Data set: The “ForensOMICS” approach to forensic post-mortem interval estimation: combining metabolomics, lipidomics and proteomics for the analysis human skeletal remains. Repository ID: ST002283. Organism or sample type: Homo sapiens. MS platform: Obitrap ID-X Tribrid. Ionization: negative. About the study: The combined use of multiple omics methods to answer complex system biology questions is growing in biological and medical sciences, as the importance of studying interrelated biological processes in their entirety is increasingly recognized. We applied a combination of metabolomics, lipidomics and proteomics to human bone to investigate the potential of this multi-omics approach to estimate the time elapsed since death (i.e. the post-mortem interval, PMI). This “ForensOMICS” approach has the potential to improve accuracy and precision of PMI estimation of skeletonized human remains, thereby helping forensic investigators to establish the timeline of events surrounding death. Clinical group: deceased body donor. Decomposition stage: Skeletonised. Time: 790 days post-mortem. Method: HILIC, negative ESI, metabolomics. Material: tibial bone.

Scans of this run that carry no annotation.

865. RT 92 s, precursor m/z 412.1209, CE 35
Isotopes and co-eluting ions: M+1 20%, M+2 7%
| m/z (Th) | Relative |
| :-: | :-: |
| 68.9952 | 382 |
| 112.9849 | 999 |

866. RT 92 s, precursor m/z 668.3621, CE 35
| m/z (Th) | Relative |
| :-: | :-: |
| 112.9850 | 999 |
| 155.9878 | 283 |
| 346.8925 | 366 |
| 452.9815 | 302 |
| 454.3067 | 314 |

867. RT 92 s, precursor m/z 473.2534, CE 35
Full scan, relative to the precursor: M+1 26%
| m/z (Th) | Relative |
| :-: | :-: |
| 68.9952 | 334 |
| 109.0400 | 33 |
| 112.9850 | 999 |
| 169.9639 | 43 |
| 180.2148 | 29 |
| 181.8385 | 36 |
| 199.1788 | 35 |
| 451.0128 | 35 |

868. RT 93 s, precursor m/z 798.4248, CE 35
| m/z (Th) | Relative |
| :-: | :-: |
| 87.8962 | 333 |
| 97.0750 | 405 |
| 102.8685 | 331 |
| 107.1308 | 440 |
| 109.0109 | 397 |
| 112.9849 | 561 |
| 148.1615 | 521 |
| 188.0395 | 632 |
| 375.2503 | 999 |
| 788.1898 | 895 |

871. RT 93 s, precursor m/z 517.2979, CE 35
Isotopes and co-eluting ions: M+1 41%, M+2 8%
| m/z (Th) | Relative |
| :-: | :-: |
| 97.9837 | 46 |
| 112.9850 | 999 |
| 113.9884 | 53 |
| 158.8931 | 51 |
| 179.9387 | 58 |
| 308.7426 | 46 |

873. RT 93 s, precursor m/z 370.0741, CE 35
| m/z (Th) | Relative |
| :-: | :-: |
| 68.9952 | 445 |
| 79.8927 | 35 |
| 90.9193 | 35 |
| 112.9850 | 999 |
| 121.1229 | 42 |
| 130.0850 | 38 |
| 160.0404 | 49 |
| 164.8221 | 38 |
| 213.1235 | 121 |
| 352.1506 | 61 |

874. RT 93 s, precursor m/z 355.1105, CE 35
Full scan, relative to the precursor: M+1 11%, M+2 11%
| m/z (Th) | Relative |
| :-: | :-: |
| 68.9952 | 412 |
| 112.9849 | 999 |
| 114.0562 | 41 |
| 127.0504 | 44 |
| 179.1444 | 40 |
| 180.1132 | 48 |
| 241.0822 | 154 |
| 271.9705 | 40 |
| 319.1309 | 44 |
| 351.3082 | 36 |

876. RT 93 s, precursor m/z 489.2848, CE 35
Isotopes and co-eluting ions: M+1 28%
| m/z (Th) | Relative |
| :-: | :-: |
| 68.9952 | 300 |
| 112.9849 | 999 |
| 177.0285 | 28 |
| 320.8319 | 31 |
| 341.2589 | 28 |
| 456.5381 | 23 |

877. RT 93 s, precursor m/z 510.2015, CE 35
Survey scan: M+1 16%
| m/z (Th) | Relative |
| :-: | :-: |
| 70.9402 | 64 |
| 160.0396 | 999 |
| 195.0554 | 479 |
| 213.0104 | 57 |
| 271.1612 | 58 |
| 293.1616 | 58 |
| 314.1382 | 410 |
| 358.7876 | 64 |
| 416.8483 | 65 |
| 510.2033 | 104 |

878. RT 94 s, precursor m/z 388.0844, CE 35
| m/z (Th) | Relative |
| :-: | :-: |
| 68.9952 | 407 |
| 104.9458 | 53 |
| 107.9540 | 55 |
| 112.9849 | 999 |
| 167.2143 | 61 |
| 227.8380 | 58 |
| 303.1937 | 62 |
| 310.1438 | 72 |
| 353.3517 | 60 |

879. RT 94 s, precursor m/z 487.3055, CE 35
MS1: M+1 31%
| m/z (Th) | Relative |
| :-: | :-: |
| 68.9953 | 373 |
| 112.9850 | 999 |
| 162.1618 | 63 |
| 373.8059 | 75 |
| 418.2262 | 62 |
| 474.1285 | 66 |

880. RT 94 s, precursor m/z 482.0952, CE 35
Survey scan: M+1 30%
| m/z (Th) | Relative |
| :-: | :-: |
| 83.9775 | 53 |
| 112.9849 | 179 |
| 155.1335 | 63 |
| 160.0396 | 999 |
| 172.0396 | 123 |
| 195.0553 | 380 |
| 200.7791 | 58 |
| 333.7263 | 66 |
| 368.1022 | 630 |

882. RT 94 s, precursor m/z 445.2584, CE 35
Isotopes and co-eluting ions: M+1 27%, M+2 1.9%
| m/z (Th) | Relative |
| :-: | :-: |
| 68.9952 | 338 |
| 112.9850 | 999 |

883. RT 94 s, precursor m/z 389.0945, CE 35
| m/z (Th) | Relative |
| :-: | :-: |
| 68.9953 | 213 |
| 71.0052 | 70 |
| 112.9850 | 582 |
| 189.0298 | 116 |
| 257.0916 | 279 |
| 275.0657 | 274 |
| 275.1023 | 999 |
| 302.9496 | 82 |
| 361.7609 | 76 |

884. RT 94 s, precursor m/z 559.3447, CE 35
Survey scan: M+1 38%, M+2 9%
| m/z (Th) | Relative |
| :-: | :-: |
| 99.0342 | 33 |
| 112.9849 | 999 |
| 113.9884 | 63 |
| 176.2248 | 34 |
| 258.7902 | 30 |
| 315.0750 | 37 |
| 545.2110 | 40 |

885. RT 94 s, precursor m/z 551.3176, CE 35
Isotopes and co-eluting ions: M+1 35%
| m/z (Th) | Relative |
| :-: | :-: |
| 81.9531 | 116 |
| 104.0660 | 108 |
| 112.9851 | 121 |
| 130.8602 | 127 |
| 242.1138 | 184 |
| 252.2543 | 109 |
| 323.9139 | 112 |
| 324.3299 | 105 |
| 485.1961 | 115 |
| 551.3185 | 999 |

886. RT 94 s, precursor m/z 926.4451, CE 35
| m/z (Th) | Relative |
| :-: | :-: |
| 136.1796 | 297 |
| 207.8690 | 292 |
| 253.2311 | 274 |
| 257.0378 | 267 |
| 336.9939 | 313 |
| 345.8401 | 346 |
| 436.1241 | 270 |
| 669.7170 | 327 |
| 864.9302 | 387 |
| 926.4375 | 999 |

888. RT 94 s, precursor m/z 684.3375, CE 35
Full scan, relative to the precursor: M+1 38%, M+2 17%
| m/z (Th) | Relative |
| :-: | :-: |
| 86.1098 | 86 |
| 92.0476 | 89 |
| 112.9848 | 999 |
| 238.8662 | 92 |
| 278.7188 | 92 |
| 288.9430 | 81 |
| 335.3669 | 83 |
| 343.7176 | 99 |
| 372.0022 | 94 |
| 567.5553 | 94 |

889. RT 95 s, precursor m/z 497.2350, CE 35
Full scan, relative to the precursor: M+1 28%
| m/z (Th) | Relative |
| :-: | :-: |
| 95.0609 | 95 |
| 112.9849 | 330 |
| 121.8679 | 100 |
| 185.0922 | 159 |
| 453.2086 | 574 |
| 491.8092 | 93 |
| 497.2347 | 999 |

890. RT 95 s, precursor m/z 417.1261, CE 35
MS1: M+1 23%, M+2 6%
| m/z (Th) | Relative |
| :-: | :-: |
| 68.9952 | 89 |
| 112.9849 | 220 |
| 146.0240 | 42 |
| 159.0319 | 38 |
| 174.0425 | 65 |
| 189.0295 | 128 |
| 256.1331 | 68 |
| 285.1232 | 318 |
| 286.1313 | 36 |
| 303.1336 | 999 |

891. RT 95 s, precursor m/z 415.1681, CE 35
| m/z (Th) | Relative |
| :-: | :-: |
| 68.9952 | 266 |
| 108.0084 | 56 |
| 112.9849 | 999 |
| 114.0553 | 182 |
| 130.0863 | 56 |
| 188.1148 | 55 |
| 300.1344 | 67 |
| 301.1172 | 114 |
| 301.1753 | 59 |
| 349.0544 | 58 |

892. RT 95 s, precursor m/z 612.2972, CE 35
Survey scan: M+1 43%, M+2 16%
| m/z (Th) | Relative |
| :-: | :-: |
| 112.9850 | 999 |
| 147.1907 | 129 |
| 177.1360 | 113 |
| 536.4800 | 137 |

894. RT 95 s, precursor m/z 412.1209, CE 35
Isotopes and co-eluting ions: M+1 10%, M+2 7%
| m/z (Th) | Relative |
| :-: | :-: |
| 68.9952 | 426 |
| 112.9849 | 999 |

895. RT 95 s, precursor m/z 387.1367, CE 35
| m/z (Th) | Relative |
| :-: | :-: |
| 68.9952 | 332 |
| 112.9849 | 999 |
| 124.9866 | 56 |
| 169.9129 | 64 |
| 192.9885 | 148 |
| 232.1049 | 55 |
| 273.1443 | 94 |
| 341.1818 | 57 |

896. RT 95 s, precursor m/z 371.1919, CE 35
| m/z (Th) | Relative |
| :-: | :-: |
| 68.9952 | 412 |
| 70.9558 | 57 |
| 88.0398 | 75 |
| 109.0152 | 61 |
| 112.9849 | 999 |
| 181.1360 | 64 |
| 257.1128 | 73 |
| 266.9848 | 234 |
| 286.9901 | 81 |
| 371.1907 | 108 |

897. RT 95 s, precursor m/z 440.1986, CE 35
| m/z (Th) | Relative |
| :-: | :-: |
| 68.9952 | 337 |
| 79.8770 | 54 |
| 109.1049 | 62 |
| 112.9849 | 999 |
| 166.9253 | 62 |
| 234.8406 | 63 |
| 326.1713 | 76 |

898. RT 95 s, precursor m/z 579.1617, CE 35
| m/z (Th) | Relative |
| :-: | :-: |
| 93.9378 | 198 |
| 112.9850 | 999 |
| 158.0893 | 194 |
| 194.8978 | 182 |
| 225.9431 | 199 |
| 323.2635 | 189 |
| 529.9758 | 191 |

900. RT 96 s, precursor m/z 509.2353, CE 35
| m/z (Th) | Relative |
| :-: | :-: |
| 112.9852 | 869 |
| 213.2203 | 478 |
| 226.7708 | 425 |
| 246.1707 | 342 |
| 275.8686 | 367 |
| 330.6909 | 413 |
| 509.2328 | 999 |

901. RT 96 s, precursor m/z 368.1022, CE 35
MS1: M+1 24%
| m/z (Th) | Relative |
| :-: | :-: |
| 112.9850 | 33 |
| 160.0397 | 999 |
| 172.0397 | 119 |
| 178.9640 | 20 |
| 195.0556 | 339 |
| 224.0765 | 41 |
| 224.9583 | 21 |
| 296.0973 | 46 |
| 324.0926 | 59 |
| 368.1040 | 35 |

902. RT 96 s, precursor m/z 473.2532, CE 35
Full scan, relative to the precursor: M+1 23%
| m/z (Th) | Relative |
| :-: | :-: |
| 68.9952 | 284 |
| 82.9897 | 34 |
| 94.9806 | 41 |
| 112.9849 | 999 |
| 162.8453 | 39 |
| 217.8224 | 36 |
| 291.2679 | 40 |
| 297.1140 | 38 |
| 423.0141 | 42 |
| 468.4980 | 36 |

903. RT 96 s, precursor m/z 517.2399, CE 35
| m/z (Th) | Relative |
| :-: | :-: |
| 112.9849 | 999 |
| 244.1642 | 21 |
| 271.1025 | 22 |
| 291.1452 | 23 |
| 517.2388 | 124 |

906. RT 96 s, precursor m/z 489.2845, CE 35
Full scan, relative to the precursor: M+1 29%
| m/z (Th) | Relative |
| :-: | :-: |
| 68.9952 | 335 |
| 112.9850 | 999 |
| 153.0747 | 20 |

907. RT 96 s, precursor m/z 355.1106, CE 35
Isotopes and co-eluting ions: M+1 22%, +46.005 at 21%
| m/z (Th) | Relative |
| :-: | :-: |
| 68.9952 | 497 |
| 83.9701 | 59 |
| 93.0888 | 48 |
| 112.9849 | 999 |
| 127.0504 | 59 |
| 136.9851 | 97 |
| 180.1132 | 59 |
| 219.1384 | 53 |
| 241.0825 | 66 |
| 337.1849 | 69 |

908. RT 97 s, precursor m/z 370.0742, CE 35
| m/z (Th) | Relative |
| :-: | :-: |
| 68.9952 | 447 |
| 75.9918 | 31 |
| 112.9849 | 999 |
| 159.9554 | 29 |
| 163.0575 | 28 |
| 210.0123 | 29 |
| 243.0385 | 28 |
| 315.8440 | 30 |
| 328.9866 | 37 |
| 334.1802 | 33 |

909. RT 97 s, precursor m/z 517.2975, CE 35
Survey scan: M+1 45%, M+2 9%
| m/z (Th) | Relative |
| :-: | :-: |
| 73.0365 | 52 |
| 112.9849 | 999 |
| 113.9884 | 62 |
| 149.8857 | 50 |
| 170.0930 | 57 |
| 245.8236 | 51 |
| 258.8074 | 57 |
| 325.3926 | 53 |
| 346.7064 | 51 |
| 470.3069 | 51 |

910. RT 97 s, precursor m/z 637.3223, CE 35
| m/z (Th) | Relative |
| :-: | :-: |
| 112.9849 | 999 |
| 328.1100 | 113 |
| 352.3520 | 123 |
| 364.9652 | 118 |
| 377.0153 | 100 |
| 554.1592 | 127 |
| 555.5683 | 108 |
| 591.2867 | 223 |

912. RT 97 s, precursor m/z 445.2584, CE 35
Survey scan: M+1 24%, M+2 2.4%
| m/z (Th) | Relative |
| :-: | :-: |
| 68.9952 | 387 |
| 112.9849 | 999 |

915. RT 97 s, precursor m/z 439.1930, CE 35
| m/z (Th) | Relative |
| :-: | :-: |
| 68.9952 | 347 |
| 96.9594 | 150 |
| 112.9849 | 999 |
| 439.1924 | 129 |

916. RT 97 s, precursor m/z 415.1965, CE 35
| m/z (Th) | Relative |
| :-: | :-: |
| 68.9953 | 341 |
| 112.9849 | 999 |
| 114.0555 | 294 |
| 227.0455 | 98 |
| 300.1339 | 418 |
| 301.1182 | 213 |
| 314.1864 | 111 |
| 415.1969 | 334 |

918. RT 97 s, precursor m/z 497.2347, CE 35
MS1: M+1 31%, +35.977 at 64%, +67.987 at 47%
| m/z (Th) | Relative |
| :-: | :-: |
| 112.9849 | 999 |
| 165.0679 | 223 |
| 170.0926 | 314 |
| 176.2178 | 177 |
| 185.0913 | 192 |
| 407.2026 | 180 |
| 451.2288 | 397 |
| 453.2097 | 582 |
| 462.6912 | 179 |
| 497.2349 | 805 |

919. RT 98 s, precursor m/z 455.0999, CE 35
| m/z (Th) | Relative |
| :-: | :-: |
| 68.9952 | 289 |
| 112.9849 | 999 |
| 144.1313 | 52 |
| 238.2666 | 50 |
| 363.8061 | 51 |
| 391.2320 | 81 |
| 409.2430 | 60 |

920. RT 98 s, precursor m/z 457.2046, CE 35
| m/z (Th) | Relative |
| :-: | :-: |
| 68.9952 | 259 |
| 112.9849 | 999 |
| 153.0349 | 77 |
| 270.0101 | 78 |
| 411.1996 | 187 |
| 411.2298 | 91 |

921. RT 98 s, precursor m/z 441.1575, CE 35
| m/z (Th) | Relative |
| :-: | :-: |
| 68.9952 | 320 |
| 112.9850 | 999 |
| 119.0222 | 34 |
| 191.0319 | 37 |
| 240.9159 | 30 |
| 274.7324 | 38 |
| 391.8844 | 34 |
| 395.2044 | 62 |

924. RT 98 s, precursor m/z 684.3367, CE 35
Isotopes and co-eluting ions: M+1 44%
| m/z (Th) | Relative |
| :-: | :-: |
| 110.9086 | 63 |
| 112.9848 | 999 |
| 197.0186 | 71 |
| 200.9563 | 64 |
| 264.7022 | 81 |
| 381.7197 | 67 |
| 439.8166 | 77 |
| 638.3185 | 161 |

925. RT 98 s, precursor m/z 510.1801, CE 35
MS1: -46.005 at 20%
| m/z (Th) | Relative |
| :-: | :-: |
| 95.8841 | 45 |
| 112.9850 | 999 |
| 160.0397 | 133 |
| 195.0554 | 90 |
| 240.1331 | 43 |
| 314.1387 | 75 |
| 368.1922 | 60 |
| 378.1842 | 43 |
| 396.1865 | 72 |
| 464.2203 | 73 |

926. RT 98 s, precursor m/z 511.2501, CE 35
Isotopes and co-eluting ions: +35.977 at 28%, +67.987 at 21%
| m/z (Th) | Relative |
| :-: | :-: |
| 112.9849 | 999 |
| 141.8503 | 58 |
| 163.2070 | 56 |
| 213.1231 | 78 |
| 270.1452 | 88 |
| 342.2127 | 70 |
| 398.1696 | 68 |
| 407.0857 | 65 |
| 424.8481 | 59 |
| 466.2430 | 296 |

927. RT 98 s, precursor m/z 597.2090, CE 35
| m/z (Th) | Relative |
| :-: | :-: |
| 109.9134 | 89 |
| 112.9850 | 999 |
| 127.0505 | 91 |
| 408.0686 | 81 |
| 413.4911 | 84 |
| 498.8459 | 100 |
| 545.9178 | 78 |
| 551.2981 | 218 |
| 558.9435 | 83 |
| 579.0540 | 85 |

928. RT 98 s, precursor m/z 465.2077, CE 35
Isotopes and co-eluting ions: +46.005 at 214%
| m/z (Th) | Relative |
| :-: | :-: |
| 107.0869 | 253 |
| 112.9850 | 999 |
| 133.0497 | 576 |
| 178.0945 | 225 |
| 182.0088 | 239 |
| 184.1086 | 258 |
| 353.8432 | 303 |
| 417.3280 | 251 |
| 427.2299 | 457 |
| 465.2048 | 268 |

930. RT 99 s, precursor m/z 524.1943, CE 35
| m/z (Th) | Relative |
| :-: | :-: |
| 112.9849 | 999 |
| 120.9348 | 49 |
| 128.0223 | 45 |
| 130.1617 | 51 |
| 160.0395 | 84 |
| 176.9659 | 58 |
| 226.0491 | 54 |
| 478.2397 | 89 |

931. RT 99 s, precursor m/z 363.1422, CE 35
| m/z (Th) | Relative |
| :-: | :-: |
| 118.9919 | 353 |
| 168.9885 | 876 |
| 297.1555 | 59 |
| 318.9783 | 999 |
| 327.1660 | 56 |

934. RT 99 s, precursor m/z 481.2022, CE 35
| m/z (Th) | Relative |
| :-: | :-: |
| 68.9953 | 320 |
| 112.9849 | 999 |
| 145.1749 | 184 |
| 166.0143 | 204 |
| 175.9777 | 182 |
| 212.1398 | 200 |
| 269.9238 | 227 |
| 382.7279 | 180 |
| 395.2905 | 229 |
| 435.2023 | 314 |

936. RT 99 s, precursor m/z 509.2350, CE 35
| m/z (Th) | Relative |
| :-: | :-: |
| 112.9849 | 609 |
| 160.0396 | 419 |
| 196.1328 | 168 |
| 253.7214 | 164 |
| 265.1658 | 198 |
| 272.7676 | 158 |
| 283.1770 | 204 |
| 368.9750 | 179 |
| 463.2294 | 999 |
| 509.2324 | 224 |

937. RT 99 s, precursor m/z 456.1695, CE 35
| m/z (Th) | Relative |
| :-: | :-: |
| 68.9952 | 294 |
| 112.9849 | 999 |
| 153.0658 | 70 |
| 213.1236 | 79 |
| 214.1271 | 66 |
| 366.1765 | 67 |
| 378.1743 | 54 |
| 382.2077 | 54 |
| 410.2030 | 221 |
| 410.2412 | 98 |

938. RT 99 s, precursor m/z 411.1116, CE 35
| m/z (Th) | Relative |
| :-: | :-: |
| 68.9952 | 359 |
| 103.1148 | 55 |
| 112.9849 | 999 |
| 130.0638 | 56 |
| 153.0663 | 65 |
| 178.0893 | 54 |
| 210.0533 | 51 |
| 268.1978 | 53 |
| 319.1124 | 54 |
| 365.1813 | 81 |

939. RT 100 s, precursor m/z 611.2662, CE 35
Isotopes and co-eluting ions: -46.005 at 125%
| m/z (Th) | Relative |
| :-: | :-: |
| 110.0633 | 123 |
| 112.9850 | 999 |
| 163.9354 | 148 |
| 177.0086 | 125 |
| 196.9637 | 123 |
| 428.9164 | 131 |
| 449.1020 | 144 |
| 470.0058 | 146 |
| 497.2379 | 161 |
| 565.3091 | 605 |

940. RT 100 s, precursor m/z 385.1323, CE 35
| m/z (Th) | Relative |
| :-: | :-: |
| 68.9952 | 405 |
| 112.9850 | 999 |
| 115.9337 | 67 |
| 146.9004 | 66 |
| 155.9099 | 73 |
| 170.7921 | 59 |
| 339.1660 | 457 |

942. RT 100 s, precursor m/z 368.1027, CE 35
| m/z (Th) | Relative |
| :-: | :-: |
| 68.9953 | 115 |
| 112.9850 | 306 |
| 160.0396 | 999 |
| 172.0395 | 133 |
| 195.0554 | 400 |
| 224.0763 | 240 |
| 268.0662 | 90 |
| 296.0969 | 285 |
| 324.0919 | 438 |
| 340.1613 | 116 |

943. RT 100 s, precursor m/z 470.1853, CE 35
| m/z (Th) | Relative |
| :-: | :-: |
| 68.9952 | 269 |
| 112.9849 | 999 |
| 186.1239 | 119 |
| 227.1391 | 276 |
| 228.1410 | 115 |
| 356.2311 | 121 |
| 380.1928 | 152 |
| 406.2088 | 153 |
| 424.1859 | 157 |
| 424.2187 | 648 |

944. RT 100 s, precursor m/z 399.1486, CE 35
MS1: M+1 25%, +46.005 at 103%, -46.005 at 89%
| m/z (Th) | Relative |
| :-: | :-: |
| 68.9952 | 427 |
| 112.9850 | 999 |
| 126.9046 | 61 |
| 131.9426 | 63 |
| 141.0661 | 61 |
| 163.2026 | 65 |
| 309.7904 | 79 |
| 321.6859 | 67 |
| 342.9696 | 62 |
| 353.1811 | 156 |

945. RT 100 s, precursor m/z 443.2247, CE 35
| m/z (Th) | Relative |
| :-: | :-: |
| 68.9952 | 319 |
| 69.9019 | 85 |
| 80.9251 | 93 |
| 112.9849 | 999 |
| 149.1159 | 90 |
| 323.8681 | 108 |
| 365.1438 | 111 |
| 380.7896 | 87 |
| 397.2199 | 563 |
| 424.8414 | 113 |

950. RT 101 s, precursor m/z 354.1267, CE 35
| m/z (Th) | Relative |
| :-: | :-: |
| 68.9952 | 458 |
| 80.9529 | 34 |
| 112.9850 | 999 |
| 118.9307 | 28 |
| 184.1084 | 32 |
| 250.9281 | 32 |
| 259.9117 | 30 |
| 290.2372 | 29 |
| 305.6720 | 30 |

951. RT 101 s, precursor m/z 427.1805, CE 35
| m/z (Th) | Relative |
| :-: | :-: |
| 68.9952 | 331 |
| 112.9850 | 999 |
| 113.0714 | 71 |
| 185.0817 | 90 |
| 185.0923 | 341 |
| 342.9779 | 91 |
| 353.2182 | 69 |
| 381.2129 | 275 |
| 399.2404 | 91 |
| 416.0583 | 75 |

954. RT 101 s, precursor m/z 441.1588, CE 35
| m/z (Th) | Relative |
| :-: | :-: |
| 68.9952 | 252 |
| 72.0980 | 57 |
| 99.0816 | 59 |
| 112.9849 | 999 |
| 137.9557 | 60 |
| 213.1234 | 68 |
| 380.2983 | 62 |
| 385.1714 | 83 |
| 395.2035 | 207 |

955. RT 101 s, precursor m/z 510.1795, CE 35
| m/z (Th) | Relative |
| :-: | :-: |
| 86.0918 | 238 |
| 112.9851 | 999 |
| 159.9633 | 250 |
| 160.0399 | 518 |
| 223.0718 | 272 |
| 256.2658 | 223 |
| 259.1056 | 220 |
| 359.3749 | 210 |
| 464.2694 | 227 |

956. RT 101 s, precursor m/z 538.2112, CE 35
| m/z (Th) | Relative |
| :-: | :-: |
| 94.9213 | 277 |
| 112.9850 | 862 |
| 139.0062 | 311 |
| 139.9753 | 286 |
| 156.9190 | 295 |
| 189.8093 | 285 |
| 318.9785 | 525 |
| 382.8749 | 298 |
| 492.2591 | 999 |
| 528.7654 | 304 |

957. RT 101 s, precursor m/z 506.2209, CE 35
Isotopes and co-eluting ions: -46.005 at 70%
| m/z (Th) | Relative |
| :-: | :-: |
| 153.0661 | 443 |
| 168.9888 | 543 |
| 304.1354 | 349 |
| 318.9781 | 699 |
| 392.9745 | 693 |
| 461.2173 | 496 |
| 461.2534 | 999 |
| 469.2770 | 717 |
| 471.2343 | 927 |
| 479.2617 | 765 |

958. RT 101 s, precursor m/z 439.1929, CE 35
| m/z (Th) | Relative |
| :-: | :-: |
| 68.9953 | 193 |
| 88.0502 | 162 |
| 96.9597 | 309 |
| 112.9850 | 999 |
| 248.1717 | 161 |
| 393.1789 | 280 |
| 393.2157 | 238 |
| 411.2008 | 230 |
| 411.2344 | 325 |

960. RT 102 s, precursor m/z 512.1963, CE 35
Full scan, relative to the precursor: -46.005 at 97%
| m/z (Th) | Relative |
| :-: | :-: |
| 100.9330 | 204 |
| 112.9850 | 999 |
| 115.9375 | 172 |
| 180.8266 | 194 |
| 227.1383 | 182 |
| 270.1456 | 385 |
| 380.9325 | 181 |
| 434.2022 | 240 |
| 439.8559 | 166 |
| 466.2410 | 724 |

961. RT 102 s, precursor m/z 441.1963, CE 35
| m/z (Th) | Relative |
| :-: | :-: |
| 66.0506 | 134 |
| 68.9953 | 238 |
| 94.1216 | 121 |
| 112.9850 | 999 |
| 129.1459 | 131 |
| 153.0662 | 191 |
| 169.0966 | 127 |
| 290.9988 | 132 |
| 318.1877 | 125 |
| 395.1954 | 177 |

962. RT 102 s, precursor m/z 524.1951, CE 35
| m/z (Th) | Relative |
| :-: | :-: |
| 112.9850 | 999 |
| 233.1094 | 315 |
| 280.7296 | 308 |
| 283.1088 | 833 |
| 393.9779 | 517 |
| 413.1351 | 296 |
| 478.2092 | 420 |
| 515.7695 | 327 |

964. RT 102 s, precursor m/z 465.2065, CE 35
| m/z (Th) | Relative |
| :-: | :-: |
| 103.1374 | 575 |
| 112.9848 | 550 |
| 221.1536 | 999 |
| 269.1607 | 706 |
| 310.3161 | 509 |
| 331.1645 | 823 |
| 419.2065 | 742 |
| 427.2666 | 562 |
| 437.2146 | 659 |
| 443.0948 | 554 |

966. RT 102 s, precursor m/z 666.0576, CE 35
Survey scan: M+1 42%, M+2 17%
| m/z (Th) | Relative |
| :-: | :-: |
| 184.0393 | 17 |
| 221.0598 | 8 |
| 249.0543 | 9 |
| 358.9986 | 16 |
| 486.0291 | 7 |
| 515.0430 | 11 |
| 620.0645 | 50 |
| 636.0592 | 21 |
| 652.0552 | 14 |
| 666.0576 | 999 |

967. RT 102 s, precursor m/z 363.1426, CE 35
| m/z (Th) | Relative |
| :-: | :-: |
| 61.9880 | 270 |
| 118.9921 | 286 |
| 168.9887 | 999 |
| 297.1558 | 151 |
| 299.1713 | 111 |
| 309.1549 | 56 |
| 318.9784 | 969 |
| 325.1871 | 36 |
| 327.1661 | 174 |
| 327.2018 | 63 |

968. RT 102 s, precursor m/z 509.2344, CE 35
| m/z (Th) | Relative |
| :-: | :-: |
| 107.9286 | 124 |
| 160.0398 | 183 |
| 168.9883 | 216 |
| 218.9854 | 156 |
| 297.3065 | 129 |
| 368.9742 | 547 |
| 418.9708 | 186 |
| 463.2305 | 519 |
| 463.2658 | 999 |
| 473.2510 | 159 |

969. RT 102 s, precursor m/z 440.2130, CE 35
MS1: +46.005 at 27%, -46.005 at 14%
| m/z (Th) | Relative |
| :-: | :-: |
| 68.9953 | 225 |
| 102.8957 | 115 |
| 112.9849 | 999 |
| 134.0151 | 99 |
| 198.9752 | 107 |
| 371.2373 | 110 |
| 395.2057 | 195 |

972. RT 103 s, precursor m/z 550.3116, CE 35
| m/z (Th) | Relative |
| :-: | :-: |
| 113.0349 | 268 |
| 118.0109 | 212 |
| 210.1243 | 249 |
| 221.1533 | 509 |
| 228.1342 | 544 |
| 236.1042 | 580 |
| 293.1746 | 629 |
| 309.0898 | 255 |
| 474.2347 | 999 |
| 504.2458 | 669 |

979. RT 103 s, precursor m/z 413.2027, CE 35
| m/z (Th) | Relative |
| :-: | :-: |
| 68.9953 | 23 |
| 112.9852 | 77 |
| 118.9921 | 88 |
| 168.9887 | 999 |
| 218.9852 | 274 |
| 319.8716 | 22 |
| 323.1705 | 22 |
| 367.1972 | 100 |
| 367.2350 | 44 |
| 368.9750 | 879 |

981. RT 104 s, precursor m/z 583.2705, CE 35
| m/z (Th) | Relative |
| :-: | :-: |
| 112.9854 | 349 |
| 120.0296 | 337 |
| 139.8481 | 334 |
| 218.1557 | 339 |
| 292.1826 | 373 |
| 297.1500 | 689 |
| 392.9745 | 807 |
| 472.4541 | 400 |
| 537.3043 | 999 |
| 583.2792 | 363 |

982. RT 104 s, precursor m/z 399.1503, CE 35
| m/z (Th) | Relative |
| :-: | :-: |
| 112.9849 | 208 |
| 139.0507 | 191 |
| 157.0977 | 103 |
| 160.1981 | 85 |
| 311.1696 | 89 |
| 321.1553 | 260 |
| 325.2236 | 156 |
| 353.1811 | 329 |
| 353.2179 | 999 |
| 371.2099 | 92 |

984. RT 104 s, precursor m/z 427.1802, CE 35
| m/z (Th) | Relative |
| :-: | :-: |
| 69.9260 | 130 |
| 80.9088 | 136 |
| 88.0895 | 138 |
| 112.9849 | 465 |
| 240.1341 | 207 |
| 349.1872 | 230 |
| 353.2187 | 443 |
| 381.2127 | 999 |
| 395.2125 | 154 |
| 399.2420 | 259 |

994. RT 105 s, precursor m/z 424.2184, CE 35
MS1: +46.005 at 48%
| m/z (Th) | Relative |
| :-: | :-: |
| 84.0088 | 501 |
| 102.1003 | 312 |
| 158.0925 | 452 |
| 170.0149 | 344 |
| 185.9698 | 304 |
| 202.7990 | 328 |
| 212.1398 | 470 |
| 378.2137 | 999 |
| 396.2230 | 756 |
| 424.2205 | 889 |

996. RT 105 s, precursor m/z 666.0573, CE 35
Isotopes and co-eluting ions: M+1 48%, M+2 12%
| m/z (Th) | Relative |
| :-: | :-: |
| 184.0393 | 21 |
| 221.0601 | 7 |
| 249.0543 | 12 |
| 358.9988 | 18 |
| 515.0437 | 12 |
| 543.0391 | 9 |
| 620.0645 | 41 |
| 636.0597 | 19 |
| 652.0543 | 13 |
| 666.0575 | 999 |

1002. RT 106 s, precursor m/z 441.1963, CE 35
| m/z (Th) | Relative |
| :-: | :-: |
| 68.9953 | 396 |
| 112.9849 | 999 |
| 167.0820 | 410 |
| 187.0746 | 402 |
| 197.2089 | 433 |
| 239.1500 | 394 |
| 297.1526 | 738 |
| 363.2012 | 966 |
| 395.2021 | 404 |
| 395.2272 | 750 |

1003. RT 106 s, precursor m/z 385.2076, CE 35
| m/z (Th) | Relative |
| :-: | :-: |
| 91.9350 | 28 |
| 112.9850 | 999 |
| 141.1025 | 63 |
| 150.0561 | 31 |
| 180.9723 | 121 |
| 248.9593 | 114 |
| 295.1759 | 131 |
| 339.1656 | 97 |
| 339.2021 | 375 |
| 339.2385 | 177 |

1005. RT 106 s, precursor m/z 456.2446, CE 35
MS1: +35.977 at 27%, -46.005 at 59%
| m/z (Th) | Relative |
| :-: | :-: |
| 112.9849 | 220 |
| 120.9431 | 104 |
| 174.0494 | 108 |
| 184.1078 | 122 |
| 304.9780 | 122 |
| 311.1682 | 116 |
| 366.2120 | 112 |
| 410.2086 | 176 |
| 410.2401 | 999 |
| 410.2732 | 222 |

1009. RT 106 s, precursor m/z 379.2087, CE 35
| m/z (Th) | Relative |
| :-: | :-: |
| 146.9604 | 59 |
| 174.9551 | 141 |
| 183.0110 | 61 |
| 311.1457 | 35 |
| 311.1670 | 999 |
| 311.1882 | 29 |
| 311.2210 | 52 |

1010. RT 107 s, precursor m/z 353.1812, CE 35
| m/z (Th) | Relative |
| :-: | :-: |
| 96.9597 | 999 |
| 169.0971 | 563 |
| 184.1084 | 579 |
| 240.1347 | 800 |
| 307.1754 | 917 |

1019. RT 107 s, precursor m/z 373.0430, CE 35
| m/z (Th) | Relative |
| :-: | :-: |
| 151.0869 | 96 |
| 214.1553 | 95 |
| 297.1554 | 289 |
| 297.1920 | 187 |
| 309.1559 | 100 |
| 309.1914 | 109 |
| 327.1659 | 355 |
| 327.2026 | 999 |
| 327.2386 | 399 |
| 357.0126 | 119 |

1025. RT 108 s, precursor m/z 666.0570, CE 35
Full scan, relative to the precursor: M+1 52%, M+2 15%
| m/z (Th) | Relative |
| :-: | :-: |
| 184.0392 | 22 |
| 221.0594 | 11 |
| 249.0543 | 15 |
| 311.1667 | 12 |
| 358.9986 | 13 |
| 515.0440 | 13 |
| 620.0639 | 34 |
| 636.0605 | 22 |
| 652.0544 | 11 |
| 666.0575 | 999 |

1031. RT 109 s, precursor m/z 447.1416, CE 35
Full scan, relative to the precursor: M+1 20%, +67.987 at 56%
| m/z (Th) | Relative |
| :-: | :-: |
| 112.9849 | 21 |
| 146.9604 | 30 |
| 174.9551 | 127 |
| 242.9422 | 44 |
| 311.1456 | 25 |
| 311.1671 | 999 |
| 311.1884 | 27 |
| 311.2213 | 26 |
| 341.1816 | 69 |
| 379.1541 | 133 |

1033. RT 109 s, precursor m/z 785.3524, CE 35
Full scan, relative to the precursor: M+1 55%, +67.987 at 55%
| m/z (Th) | Relative |
| :-: | :-: |
| 169.1224 | 702 |
| 205.0704 | 362 |
| 311.1668 | 590 |
| 361.2339 | 682 |
| 429.2211 | 836 |
| 479.2487 | 329 |
| 493.2750 | 363 |
| 649.3769 | 754 |
| 671.3602 | 999 |
| 725.3875 | 334 |

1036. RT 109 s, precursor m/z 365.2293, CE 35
| m/z (Th) | Relative |
| :-: | :-: |
| 112.9847 | 26 |
| 183.0110 | 83 |
| 297.1515 | 999 |
| 297.2422 | 75 |
| 365.2299 | 25 |

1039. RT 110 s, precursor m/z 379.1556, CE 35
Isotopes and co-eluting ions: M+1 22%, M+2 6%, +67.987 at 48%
| m/z (Th) | Relative |
| :-: | :-: |
| 144.0447 | 46 |
| 170.0237 | 20 |
| 170.0598 | 37 |
| 240.1383 | 35 |
| 258.1486 | 212 |
| 291.2880 | 22 |
| 311.1680 | 39 |
| 312.1705 | 999 |
| 340.8340 | 24 |

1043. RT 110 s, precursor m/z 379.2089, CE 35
| m/z (Th) | Relative |
| :-: | :-: |
| 146.9604 | 26 |
| 174.9551 | 74 |
| 183.0111 | 82 |
| 311.1671 | 999 |
| 311.2209 | 26 |

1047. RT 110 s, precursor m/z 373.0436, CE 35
| m/z (Th) | Relative |
| :-: | :-: |
| 127.0506 | 119 |
| 225.0061 | 165 |
| 297.1554 | 270 |
| 297.1910 | 125 |
| 299.2070 | 110 |
| 309.1913 | 104 |
| 327.1664 | 258 |
| 327.2026 | 999 |
| 327.2390 | 574 |
| 357.0123 | 416 |

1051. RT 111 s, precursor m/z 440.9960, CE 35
| m/z (Th) | Relative |
| :-: | :-: |
| 68.9951 | 427 |
| 112.9850 | 999 |
| 141.1021 | 166 |
| 167.0816 | 195 |
| 174.9554 | 148 |
| 277.1800 | 161 |
| 311.1670 | 504 |
| 363.2025 | 384 |
| 395.2407 | 638 |
| 395.2653 | 727 |

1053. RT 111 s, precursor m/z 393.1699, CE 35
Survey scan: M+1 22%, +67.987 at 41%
| m/z (Th) | Relative |
| :-: | :-: |
| 183.0111 | 66 |
| 325.1826 | 999 |

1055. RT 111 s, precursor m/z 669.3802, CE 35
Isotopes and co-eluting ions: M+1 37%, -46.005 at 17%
| m/z (Th) | Relative |
| :-: | :-: |
| 277.1810 | 38 |
| 297.1526 | 41 |
| 311.1670 | 93 |
| 312.1707 | 42 |
| 325.1824 | 70 |
| 523.3234 | 148 |
| 535.3228 | 49 |
| 579.3491 | 999 |
| 623.3762 | 96 |
| 669.3784 | 34 |

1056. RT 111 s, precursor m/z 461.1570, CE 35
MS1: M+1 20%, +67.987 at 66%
| m/z (Th) | Relative |
| :-: | :-: |
| 325.1606 | 23 |
| 325.1827 | 999 |
| 325.2154 | 23 |
| 355.1976 | 39 |
| 393.1699 | 127 |
| 397.2436 | 28 |

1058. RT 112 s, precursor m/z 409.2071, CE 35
| m/z (Th) | Relative |
| :-: | :-: |
| 66.9563 | 30 |
| 80.9420 | 32 |
| 96.9596 | 66 |
| 143.0819 | 88 |
| 169.0974 | 56 |
| 213.0903 | 37 |
| 278.0713 | 36 |
| 321.3207 | 37 |
| 325.1828 | 999 |
| 378.9757 | 46 |
